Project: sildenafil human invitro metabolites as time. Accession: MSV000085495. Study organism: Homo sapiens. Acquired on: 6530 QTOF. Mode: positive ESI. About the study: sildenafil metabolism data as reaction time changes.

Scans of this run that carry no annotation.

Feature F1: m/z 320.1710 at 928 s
100.0482; 999
100.9478; 128
101.0508; 261
101.0976; 40
122.9609; 101
123.0435; 82
125.0578; 64
127.0750; 82
132.9111; 113
151.0499; 44
159.9002; 43
164.8724; 111
172.9319; 103
200.9249; 168
214.8688; 264
235.1035; 56
278.8476; 44

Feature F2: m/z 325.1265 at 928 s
107.0404; 481
107.0788; 119
122.9533; 137
128.9603; 367
129.0303; 55
132.9006; 357
140.9167; 150
144.9344; 999
144.9709; 155
172.8566; 55
186.9031; 238
191.8904; 329
199.0459; 47
202.8988; 525
202.9480; 110
211.1069; 150
212.2471; 159
214.8553; 101
215.8650; 385
220.9156; 154
225.1985; 191
250.1070; 75
277.9782; 55
278.3410; 55
279.7118; 103
291.8170; 95
301.3268; 55

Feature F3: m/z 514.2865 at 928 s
100.0478; 999
100.8663; 71
117.0518; 94
117.0711; 44
151.0361; 40
161.0854; 132
171.1095; 114
173.1215; 258
202.1583; 197
215.9638; 40
242.0930; 65
260.1664; 40
262.1744; 133
270.8780; 123
274.1915; 44
280.1146; 174
302.8514; 151
329.8456; 50
390.3742; 60
398.8815; 98

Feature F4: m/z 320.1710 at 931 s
100.0470; 564
100.1011; 44
101.0614; 173
109.8602; 48
125.0536; 330
129.8645; 125
136.9199; 404
137.0242; 78
140.0071; 114
153.9342; 50
158.8632; 159
160.1880; 46
195.1161; 69
198.8718; 184
199.9351; 218
202.9044; 999
215.8642; 63
256.8363; 81
258.7274; 63

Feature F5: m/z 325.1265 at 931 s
106.0950; 91
108.1391; 66
120.0798; 138
124.0245; 454
129.9027; 65
131.0938; 263
160.9638; 235
161.1186; 64
162.8720; 182
172.9404; 190
189.8656; 676
194.8852; 158
202.9091; 999
204.2502; 131
206.1264; 66
206.9159; 294
210.9536; 64
214.8518; 257
220.8782; 169
220.9059; 211
222.9067; 96
268.2625; 74
276.0536; 74
280.1459; 107

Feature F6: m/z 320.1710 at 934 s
100.0464; 999
103.9967; 385
109.8670; 124
112.9872; 526
113.1218; 99
125.0530; 303
125.0905; 81
132.9466; 199
136.1090; 91
141.0633; 259
159.9110; 162
172.9118; 116
178.0307; 339
180.8867; 264
182.9080; 259
184.1439; 121
185.0582; 114
201.0455; 99
202.9272; 244
203.7660; 77
214.1089; 263
220.9215; 515
258.8579; 88
315.9885; 78

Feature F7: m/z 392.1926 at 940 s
101.0588; 736
113.8959; 178
116.1550; 234
136.0516; 194
145.0296; 218
156.8813; 908
156.9465; 212
181.1106; 410
189.2356; 176
192.2325; 176
197.8927; 211
212.8790; 354
212.8975; 265
214.8650; 590
219.9484; 344
224.1112; 270
259.8864; 573
276.8831; 999
280.8867; 296
288.8023; 802
293.1275; 500
296.8531; 293
303.0726; 847
310.7300; 176
334.3202; 177

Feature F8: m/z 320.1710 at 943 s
100.0455; 999
101.0562; 389
109.9355; 80
120.9508; 158
125.0584; 312
131.0079; 66
133.9670; 178
136.9119; 86
140.9470; 166
172.0956; 41
172.8661; 94
184.8828; 152
202.9099; 244
204.0687; 40
219.8174; 67
220.9105; 40
254.1069; 41
255.8640; 53
256.8214; 215
258.1012; 42
277.7027; 63
307.6724; 49

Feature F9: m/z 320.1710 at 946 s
100.0069; 89
100.0438; 999
100.1003; 68
100.9100; 63
103.0170; 296
109.0156; 202
114.9422; 223
115.0410; 47
115.0843; 88
125.0594; 300
125.1260; 55
144.9054; 154
149.1077; 203
156.0368; 270
173.0454; 88
177.0717; 82
180.8777; 95
189.9477; 583
196.8145; 48
202.9120; 166
219.9253; 143
230.9803; 55
241.2639; 63
244.8717; 100
276.8253; 142
277.0361; 44
280.9232; 49
311.8207; 47

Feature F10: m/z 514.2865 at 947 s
100.0443; 999
107.0609; 133
141.0480; 213
143.0653; 443
161.0854; 213
164.1849; 61
169.0964; 230
182.0938; 220
183.0348; 162
187.1029; 140
187.1388; 61
226.1182; 62
226.1507; 62
235.9352; 77
248.8825; 85
269.8592; 61
297.8200; 72
308.7880; 149
336.8214; 74
340.7867; 530
340.8664; 56
352.3598; 52
355.9490; 92
399.1004; 235
404.3998; 62
419.7143; 92
482.0589; 61
482.4872; 61

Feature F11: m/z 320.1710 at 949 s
100.0466; 999
112.9868; 144
116.0626; 42
122.9435; 129
123.0675; 85
125.0550; 319
129.0620; 97
144.9138; 47
145.1026; 98
171.1001; 97
197.8566; 127
202.9088; 59
212.1330; 66
217.1285; 580
228.8242; 65
280.1079; 43

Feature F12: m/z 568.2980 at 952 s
100.0472; 999
100.8862; 142
152.0408; 146
161.0658; 265
162.9547; 66
168.8200; 105
206.7672; 77
225.9703; 76
275.0934; 327
276.8181; 81
278.0726; 142
283.1924; 242
318.8668; 153
338.0779; 88
358.6857; 88
360.3471; 66
379.1360; 68
385.7942; 145
401.1720; 295
432.8037; 139
441.8811; 70
463.8056; 67
464.3747; 66
464.6609; 110
509.9646; 66
511.5528; 66
521.4175; 68
535.4412; 79

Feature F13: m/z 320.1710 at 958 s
100.0477; 999
102.1002; 54
120.9562; 312
125.0604; 379
134.9623; 115
149.0677; 156
159.9721; 46
184.9105; 401
188.9281; 176
189.0036; 55
193.0387; 503
198.9369; 185
202.9031; 343
203.8792; 170
206.8244; 72
215.8650; 148
220.9236; 315
223.0420; 86
241.8142; 45
265.3152; 68
309.9299; 57

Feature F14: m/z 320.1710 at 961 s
100.0459; 999
102.9411; 170
115.9775; 102
124.8700; 41
130.0853; 41
148.0196; 156
159.0607; 49
168.9104; 72
171.9151; 142
184.8951; 309
201.9274; 119
202.9041; 441
213.0376; 41

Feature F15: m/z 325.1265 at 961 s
112.0049; 59
122.0391; 65
137.1497; 85
141.0528; 67
142.1491; 96
163.0043; 307
163.0792; 56
170.1111; 122
171.0925; 76
176.9146; 111
177.9452; 65
180.8732; 295
181.8416; 66
202.9105; 999
212.0708; 49
224.8873; 286
240.8929; 92

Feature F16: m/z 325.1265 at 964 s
104.9519; 665
105.0040; 77
157.0111; 92
157.0411; 92
162.9094; 489
173.8970; 80
174.8720; 358
184.9897; 336
188.8997; 107
189.0635; 260
192.8731; 247
202.9020; 999
214.8584; 336
214.9970; 115
220.9114; 285
224.9817; 66
237.2237; 68
262.8891; 128
273.7551; 65

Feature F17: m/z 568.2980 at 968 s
100.0466; 999
101.0519; 317
109.8440; 58
143.0682; 120
187.2057; 60
191.1120; 255
211.8153; 50
215.0888; 249
217.8607; 55
220.0637; 93
228.8727; 59
246.9954; 175
263.0984; 143
290.7885; 65
293.7827; 55
315.1357; 249
315.2214; 84
326.6509; 56
388.2971; 65
393.1150; 224
394.8274; 69
411.8390; 79
415.2336; 844
420.2426; 55
449.7234; 162
528.5919; 55
540.5699; 55
549.1573; 104

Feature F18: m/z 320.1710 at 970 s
100.0149; 129
100.0499; 999
102.0634; 60
113.0183; 56
125.0651; 75
126.9383; 51
131.0481; 106
131.0865; 65
140.9085; 87
142.0063; 135
142.0407; 52
154.9274; 57
166.0739; 135
166.1093; 75
168.8993; 139
180.8758; 229
184.9041; 237
202.9043; 200
214.8591; 110
220.9186; 299
234.1317; 78

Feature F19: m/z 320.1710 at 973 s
100.0487; 816
101.0646; 99
109.0355; 120
125.0574; 464
128.9379; 535
134.9547; 380
140.9055; 63
146.8859; 49
156.8871; 262
157.8860; 198
163.0793; 149
174.8473; 92
182.9037; 198
183.9072; 410
184.8917; 999
184.9361; 197
187.0833; 92
193.0326; 52
197.8493; 73
200.0533; 181
202.9082; 807
203.0339; 72
216.9048; 206
282.9366; 45
283.2061; 80

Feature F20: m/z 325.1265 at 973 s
100.1168; 76
120.8762; 280
120.9305; 138
127.0508; 540
140.9187; 999
149.8388; 80
152.9911; 53
161.9089; 151
170.1353; 53
174.9496; 78
177.0674; 274
179.0463; 56
191.0318; 293
208.9054; 233
213.8154; 53
221.8074; 53
227.8728; 143
247.8714; 67
304.2554; 63

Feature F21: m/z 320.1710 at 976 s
100.0451; 999
100.1245; 77
101.0358; 67
116.0823; 62
117.0530; 273
126.0632; 262
126.1108; 53
140.9179; 156
143.8694; 58
144.0218; 356
159.1201; 173
159.8949; 214
160.8786; 211
163.1301; 106
184.9028; 219
186.9116; 202
202.9087; 585
220.9202; 222
220.9548; 125
221.0076; 78
301.2870; 115
312.3172; 154

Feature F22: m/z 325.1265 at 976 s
103.0577; 292
109.9740; 159
110.0013; 71
114.1176; 97
120.9669; 103
124.9851; 61
125.9067; 74
136.9269; 152
149.9965; 61
156.8241; 62
164.8254; 249
166.8732; 71
172.9499; 275
186.9342; 53
196.0742; 106
202.9107; 534
203.0788; 54
220.9224; 999
221.2366; 133
229.8666; 54
249.8311; 471
252.2992; 109
253.7717; 93
262.8825; 257
272.0275; 93
281.7082; 54
298.6794; 71

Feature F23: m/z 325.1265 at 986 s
100.0508; 125
110.9839; 200
120.8678; 59
122.9824; 117
130.8376; 67
140.9585; 325
149.9401; 83
151.1061; 258
155.0720; 67
162.0942; 283
180.8746; 171
193.0824; 391
198.9664; 44
202.9130; 999
202.9911; 92
203.0978; 43
204.9215; 60
209.0345; 282
220.1066; 92
222.0669; 211
227.0660; 134
244.8656; 135
280.1442; 72
280.7260; 139
294.8777; 63
309.8224; 50
320.3594; 67

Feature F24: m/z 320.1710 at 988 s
100.0460; 787
101.0509; 228
102.0598; 166
119.0788; 66
122.9448; 145
125.0550; 105
128.9408; 173
148.9718; 242
150.9889; 121
151.9484; 256
171.0562; 69
172.9566; 447
173.9072; 97
184.8953; 394
195.0403; 296
202.9141; 999
220.9106; 151
237.1569; 140
242.8902; 81
249.1160; 60
255.9445; 41
256.8211; 151
286.7820; 285
286.8682; 54
304.6859; 54
306.1139; 53

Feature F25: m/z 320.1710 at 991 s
100.0486; 781
100.1258; 73
112.0687; 60
126.9433; 206
140.9128; 78
143.0879; 51
154.8504; 59
158.9015; 143
182.9055; 236
184.8984; 84
188.8745; 59
198.9448; 128
199.0116; 62
202.9111; 999
203.2296; 163
220.9318; 51
222.0102; 52
222.0624; 69
238.7750; 55
241.0852; 51
245.8863; 157
245.9444; 68
262.8966; 67

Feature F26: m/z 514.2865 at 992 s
100.0476; 999
100.1186; 296
108.0586; 47
117.0521; 162
161.0758; 377
162.0784; 401
171.1106; 194
195.9772; 62
222.8948; 97
230.1213; 278
233.0508; 207
238.8661; 50
253.0260; 54
257.1299; 85
263.1272; 126
270.2049; 48
288.1177; 209
309.0460; 93
339.8196; 170
371.1087; 54
375.4553; 55
396.4728; 69
398.1425; 79
407.0284; 47
431.8931; 47
437.8861; 85
455.1881; 134
461.0031; 62

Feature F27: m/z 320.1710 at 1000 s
100.0470; 999
100.1288; 116
112.9571; 427
125.0579; 151
131.9090; 47
152.8961; 291
156.8653; 168
156.9021; 72
160.8883; 292
173.9947; 178
178.8995; 44
184.8930; 332
186.9435; 116
188.9012; 355
202.0926; 145
202.9046; 401
211.2200; 45
309.2101; 63

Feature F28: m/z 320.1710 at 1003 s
100.0474; 999
100.1365; 89
100.9299; 120
101.0765; 129
104.0161; 616
104.1429; 78
104.9395; 155
126.0602; 126
142.9174; 52
148.8319; 174
154.0899; 129
168.9008; 243
171.0657; 339
172.9408; 169
176.8757; 123
180.8119; 52
182.8813; 240
183.8421; 84
188.9067; 390
188.9781; 47
193.7990; 78
202.8957; 252
221.0578; 65
250.1006; 65
256.8280; 123
268.3074; 79
276.8337; 168
298.0005; 72

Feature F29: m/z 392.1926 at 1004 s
100.0481; 999
100.1281; 134
127.0401; 287
133.1031; 390
136.9317; 151
146.8512; 59
166.0700; 446
171.8586; 54
178.9469; 428
180.0768; 169
181.9037; 197
183.1898; 75
196.9209; 227
214.9568; 177
215.8826; 108
218.1016; 62
218.8584; 193
220.9179; 191
273.7924; 153
285.2406; 50
286.7785; 328
287.0658; 82
292.8368; 218
300.7805; 68
300.8423; 161
330.2363; 120
368.2552; 62
385.9992; 55

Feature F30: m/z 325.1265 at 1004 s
109.0426; 999
116.0438; 288
130.0706; 160
140.0453; 160
141.0682; 148
142.9209; 369
149.9636; 149
156.9487; 78
161.0589; 197
166.0190; 412
185.1095; 195
203.0694; 72
204.8813; 356
208.9060; 213
215.0829; 171
215.7964; 125
216.0875; 190
219.0554; 204
220.8750; 425
221.0643; 330
224.0759; 158
227.0645; 101
234.0652; 153
235.0871; 579
241.1036; 94
246.0837; 260
247.0770; 218
281.3365; 175
